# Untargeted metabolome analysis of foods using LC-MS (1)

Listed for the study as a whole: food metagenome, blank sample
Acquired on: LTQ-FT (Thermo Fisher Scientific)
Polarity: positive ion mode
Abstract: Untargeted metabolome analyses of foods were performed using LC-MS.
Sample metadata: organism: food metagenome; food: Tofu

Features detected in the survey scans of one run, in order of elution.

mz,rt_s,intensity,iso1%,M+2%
709.594,2255,5.8e4,61,-
501.526,2255,5.0e4,-,-
709.846,2255,4.2e4,-,-
511.108,2255,3.3e4,-,-
393.152,2255,3.2e4,-,-
777.353,2259,1.3e5,-,-
831.273,2259,1.1e5,37,-
579.171,2259,1.1e5,32,-
427.136,2259,8.7e4,21,-
389.180,2259,8.6e4,19,-
722.312,2259,8.0e4,43,-
598.067,2259,6.5e4,-,-
411.163,2259,6.4e4,16,-
443.099,2259,5.6e4,-,-
926.462,2259,5.5e4,-,-
434.238,2259,5.3e4,26,-
799.335,2259,4.7e4,40,-
815.304,2259,4.1e4,56,-
484.127,2259,3.6e4,-,-
420.222,2259,3.0e4,-,-
459.144,2259,2.9e4,-,-
442.091,2259,2.6e4,-,-
551.234,2259,2.4e4,-,-
331.102,2263,1.1e5,16,-
483.766,2263,7.5e4,-,-
926.451,2263,4.2e4,62,24
832.887,2263,3.7e4,-,-
376.160,2263,1.9e4,-,-
506.192,2268,1.0e5,26,-
521.129,2273,7.8e4,-,-
1009.753,2273,5.3e4,-,-
1010.001,2273,4.0e4,-,-
688.345,2277,6.1e4,-,-
209.153,2277,5.9e4,-,-
705.094,2277,4.5e4,-,-
521.258,2277,4.3e4,-,-
609.180,2277,4.2e4,-,-
529.534,2277,3.6e4,-,-
688.676,2277,3.5e4,-,-
389.217,2277,2.6e4,-,-
437.144,2280,1.3e5,23,-
711.299,2280,1.1e5,-,-
711.500,2280,1.1e5,-,-
711.700,2280,9.6e4,-,-
711.900,2280,8.3e4,-,-
515.620,2280,5.2e4,86,-
711.099,2280,5.2e4,-,-
666.242,2280,3.8e4,-,-
681.696,2280,3.7e4,-,-
583.980,2280,3.4e4,63,-
889.368,2280,3.0e4,-,-
722.904,2284,1.0e5,-,-
723.105,2284,9.5e4,-,-
722.703,2284,8.0e4,-,-
723.304,2284,6.5e4,-,-
722.502,2284,5.0e4,-,-
511.524,2284,5.0e4,53,-
511.775,2284,4.8e4,-,-
667.260,2284,3.0e4,-,-
371.097,2284,2.7e4,-,-
826.413,2289,1.3e5,85,-
682.340,2289,9.2e4,-,-
682.674,2289,5.5e4,-,-
513.196,2289,5.4e4,-,-
579.172,2289,5.0e4,-,-
774.395,2289,4.6e4,-,-
571.130,2289,4.5e4,23,-
724.329,2289,4.2e4,35,-
307.095,2289,2.1e4,-,-
884.098,2295,9.8e4,90,-
883.930,2295,8.4e4,119,-
445.265,2295,5.4e4,-,-
391.196,2295,3.6e4,-,-
852.925,2295,3.0e4,-,-
511.108,2295,2.9e4,-,-
377.145,2295,2.9e4,-,-
408.223,2301,1.0e5,21,-
850.748,2301,6.5e4,57,-
851.089,2301,4.8e4,-,-
229.143,2301,3.8e4,-,-
750.332,2301,3.5e4,-,-
850.590,2301,2.9e4,237,-
1020.703,2304,4.9e4,-,-
961.671,2304,4.0e4,-,-
1021.294,2304,2.9e4,-,-
922.117,2306,9.0e4,-,-
961.470,2306,5.8e4,-,-
801.226,2306,5.6e4,79,-
922.292,2306,5.5e4,-,-
961.270,2306,5.5e4,-,-
801.057,2306,4.3e4,128,-
634.866,2306,4.2e4,-,-
961.066,2306,4.1e4,-,-
635.116,2306,3.7e4,-,-
634.616,2306,2.7e4,-,-
961.872,2306,2.4e4,-,-
435.128,2306,2.2e4,-,-
800.890,2306,1.9e4,-,-
564.301,2308,4.8e4,-,-
618.161,2308,4.2e4,51,-
1055.516,2308,3.2e4,-,-
550.286,2308,2.2e4,-,-
557.198,2308,2.1e4,-,-
328.112,2308,1.8e4,-,-
844.082,2311,8.5e4,77,-
780.092,2311,7.7e4,-,-
843.914,2311,6.9e4,135,-
779.923,2311,6.6e4,110,-
668.794,2311,6.0e4,-,-
1012.896,2311,5.4e4,-,-
1013.101,2311,5.3e4,-,-
668.937,2311,5.3e4,-,-
1012.696,2311,5.3e4,-,-
888.774,2311,5.2e4,-,-
1012.503,2311,4.9e4,-,-
780.428,2311,4.5e4,-,-
669.079,2311,4.1e4,-,-
668.650,2311,4.0e4,-,-
888.604,2311,4.0e4,-,-
207.138,2311,3.8e4,-,-
437.931,2311,3.8e4,68,-
1037.482,2311,3.5e4,-,-
225.148,2311,3.4e4,-,-
779.758,2311,2.8e4,50,-
669.225,2311,2.7e4,-,-
879.242,2311,2.7e4,-,-
936.106,2311,2.2e4,-,-
888.442,2311,2.0e4,-,-
369.190,2311,1.9e4,-,-
768.252,2315,1.5e5,-,-
768.085,2315,1.0e5,108,-
404.228,2315,9.5e4,-,-
658.789,2315,9.1e4,-,-
658.503,2315,8.8e4,-,-
658.645,2315,8.2e4,-,-
991.366,2315,7.5e4,47,-
768.586,2315,6.6e4,-,-
658.932,2315,4.8e4,-,-
819.266,2315,4.7e4,-,-
307.082,2315,3.2e4,-,-
767.917,2315,3.0e4,51,-
658.357,2315,2.6e4,-,-
576.567,2315,2.4e4,-,-
189.127,2315,2.2e4,-,-
765.890,2320,1.0e5,56,-
766.141,2320,9.3e4,-,-
713.722,2320,5.8e4,-,-
451.249,2320,5.8e4,50,-
451.499,2320,5.5e4,-,-
601.662,2325,7.1e4,-,-
571.131,2325,4.8e4,20,-
478.192,2325,3.5e4,-,-
419.250,2329,8.4e4,18,-
468.150,2329,4.6e4,25,-
646.845,2329,2.7e4,-,-
964.821,2329,2.1e4,-,-
606.276,2334,1.5e5,30,7
659.348,2334,1.2e5,-,-
659.180,2334,1.1e5,89,-
791.016,2334,1.0e5,-,-
790.814,2334,9.2e4,-,-
791.217,2334,7.2e4,-,-
659.682,2334,6.2e4,-,-
791.416,2334,4.1e4,-,-
791.619,2334,3.0e4,-,-
565.157,2334,2.9e4,-,-
643.166,2334,2.2e4,-,-
565.300,2334,1.9e4,-,-
425.276,2334,1.9e4,-,-
501.234,2337,2.0e4,-,-
875.099,2339,7.4e4,87,-
1050.111,2339,5.1e4,-,-
874.929,2339,4.1e4,178,-
771.915,2339,3.6e4,75,-
558.315,2339,2.9e4,-,-
553.635,2346,3.7e4,127,-
617.337,2346,2.2e4,104,-
639.343,2350,8.4e4,113,-
479.759,2350,7.5e4,-,-
480.010,2350,6.5e4,-,-
794.381,2350,6.0e4,-,-
599.828,2350,4.8e4,46,-
434.239,2350,4.0e4,-,-
569.645,2350,3.3e4,-,-
686.814,2355,9.6e4,71,-
972.428,2355,5.1e4,-,-
822.430,2355,5.1e4,87,-
243.122,2355,4.7e4,-,-
209.117,2355,4.2e4,-,-
595.163,2355,3.2e4,-,-
599.576,2355,2.9e4,-,-
427.137,2355,2.6e4,-,-
420.222,2355,2.4e4,-,-
369.154,2359,9.9e4,19,-
713.873,2359,5.3e4,62,-
714.125,2359,4.7e4,-,-
621.145,2359,3.4e4,-,-
713.624,2359,3.0e4,-,-
591.186,2359,2.7e4,-,-
605.184,2359,2.6e4,-,-
